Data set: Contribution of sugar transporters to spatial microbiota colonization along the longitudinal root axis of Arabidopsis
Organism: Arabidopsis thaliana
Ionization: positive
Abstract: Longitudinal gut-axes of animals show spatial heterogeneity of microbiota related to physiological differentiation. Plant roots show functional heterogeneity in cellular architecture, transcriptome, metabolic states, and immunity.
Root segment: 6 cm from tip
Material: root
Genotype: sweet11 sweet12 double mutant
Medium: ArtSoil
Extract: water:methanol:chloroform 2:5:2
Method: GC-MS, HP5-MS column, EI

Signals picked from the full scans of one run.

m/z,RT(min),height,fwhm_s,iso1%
172.0,8.57,3.5e3,1,-
190.0,8.57,9.9e2,2,-
189.0,8.57,2.2e3,2,-
128.0,8.57,2.5e3,2,-
144.0,8.57,1.7e3,2,-
259.1,8.58,4.6e3,2,18
360.0,8.58,9.8e2,1,-
180.0,8.58,2.7e3,1,-
271.0,8.59,1.3e3,2,-
180.9,8.59,1.1e3,3,-
201.1,8.61,1.6e3,2,-
240.0,8.61,1.0e3,2,-
102.0,8.62,3.8e3,2,-
260.1,8.62,2.0e3,2,-
142.0,8.62,1.2e3,2,-
233.0,8.62,9.8e2,2,-
232.1,8.62,3.2e3,1,-
169.9,8.62,1.1e3,1,-
243.0,8.62,9.1e2,1,-
258.1,8.63,1.7e3,2,28
155.0,8.64,2.0e3,2,-
98.0,8.64,1.8e3,3,-
173.1,8.64,6.3e3,1,-
128.0,8.64,4.4e3,2,-
156.1,8.64,4.3e3,2,-
81.9,8.64,1.5e3,3,-
112.0,8.64,1.4e3,3,-
97.0,8.65,2.4e3,3,-
101.0,8.65,5.7e3,2,-
217.1,8.65,4.4e3,1,-
93.0,8.65,2.1e3,2,-
113.0,8.65,4.4e3,2,-
84.0,8.65,3.5e3,3,-
293.1,8.65,3.3e3,1,26
88.0,8.65,2.8e3,2,-
99.0,8.65,2.2e3,3,-
94.9,8.65,1.7e3,2,-
311.0,8.65,1.3e3,1,-
114.0,8.65,1.1e3,2,-
179.9,8.66,6.3e3,2,-
120.0,8.66,6.0e3,2,-
70.0,8.66,5.7e3,2,-
175.0,8.66,5.6e3,2,-
373.1,8.66,4.4e3,2,39
176.0,8.66,4.2e3,2,-
91.0,8.66,4.1e3,2,-
161.0,8.66,4.1e3,2,-
106.0,8.66,3.2e3,2,-
96.0,8.66,2.7e3,2,-
251.9,8.66,2.0e3,1,-
92.0,8.66,1.6e3,2,-
108.9,8.66,1.5e3,3,-
171.0,8.66,1.4e3,2,-
174.0,8.66,1.3e3,2,-
295.0,8.66,1.2e3,2,-
161.9,8.66,1.2e3,2,-
237.9,8.66,9.5e2,1,-
145.0,8.66,6.4e3,2,-
287.0,8.66,4.2e3,2,16
297.0,8.66,3.8e3,2,-
89.8,8.66,3.3e3,2,-
236.9,8.66,2.5e3,1,-
143.0,8.66,2.2e3,2,-
387.1,8.66,1.7e3,1,-
359.0,8.66,1.7e3,1,-
296.0,8.66,1.0e3,1,-
215.0,8.66,9.2e2,2,-
187.0,8.66,9.3e2,2,-
83.0,8.67,1.9e3,3,-
111.0,8.67,1.5e3,2,-
170.0,8.67,9.7e2,2,-
280.1,8.67,1.4e3,1,-
265.0,8.68,1.1e3,2,-
224.0,8.70,3.2e3,2,-
238.0,8.70,2.2e3,2,-
217.0,8.70,1.6e3,2,-
247.0,8.70,1.3e3,1,-
112.0,8.70,1.2e3,2,-
254.0,8.71,2.9e3,2,-
175.0,8.71,2.4e3,1,-
286.1,8.71,6.3e3,2,19
144.0,8.71,5.3e3,2,-
156.9,8.73,1.3e3,2,-
102.0,8.73,2.1e3,2,-
156.0,8.73,9.8e2,5,-
213.0,8.73,9.3e2,1,-
85.0,8.73,2.9e3,2,-
99.0,8.73,2.6e3,3,-
142.0,8.73,2.3e3,2,-
145.0,8.73,1.9e3,2,-
228.9,8.73,9.0e2,2,-
172.0,8.74,1.4e3,3,-
181.0,8.75,7.1e3,1,12
155.0,8.76,5.4e3,2,-
162.9,8.76,2.3e3,2,17
136.9,8.76,2.0e3,2,15
164.9,8.76,1.2e3,2,-
120.9,8.76,9.8e2,2,-
143.0,8.76,2.2e3,2,-
83.0,8.77,2.6e3,2,-
